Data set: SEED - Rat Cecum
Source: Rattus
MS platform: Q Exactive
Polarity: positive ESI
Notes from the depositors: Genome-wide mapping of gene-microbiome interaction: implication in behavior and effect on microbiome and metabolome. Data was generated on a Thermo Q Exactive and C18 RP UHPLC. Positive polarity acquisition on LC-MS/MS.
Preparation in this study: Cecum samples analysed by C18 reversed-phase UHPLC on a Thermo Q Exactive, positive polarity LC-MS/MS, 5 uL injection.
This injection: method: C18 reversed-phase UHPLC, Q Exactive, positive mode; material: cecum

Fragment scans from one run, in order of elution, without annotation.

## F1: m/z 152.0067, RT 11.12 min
|ProductMz|RA|
|---|---|
|150.1542|0.13|
|97.0094|0.26|
|89.0019|0.17|
|88.0043|1.00|
|74.9418|0.12|

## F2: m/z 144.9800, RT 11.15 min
|ProductMz|RA|
|---|---|
|121.9661|1.00|
|103.9557|0.13|
|62.9294|0.18|

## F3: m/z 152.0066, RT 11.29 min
|ProductMz|RA|
|---|---|
|127.8987|0.13|
|115.9645|0.18|
|111.0197|0.14|
|97.0095|0.22|
|88.0044|1.00|

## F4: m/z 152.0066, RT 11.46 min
|ProductMz|RA|
|---|---|
|133.9749|0.15|
|115.9643|0.18|
|97.0095|0.74|
|90.0358|0.14|
|88.0043|1.00|

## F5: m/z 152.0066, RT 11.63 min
|ProductMz|RA|
|---|---|
|148.8516|0.08|
|115.9642|0.20|
|100.0143|0.12|
|97.0094|0.42|
|89.0019|0.12|
|88.0043|1.00|
|78.9990|0.09|
|63.9693|0.07|

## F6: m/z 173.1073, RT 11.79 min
|ProductMz|RA|
|---|---|
|173.1068|1.00|
|132.0805|0.01|
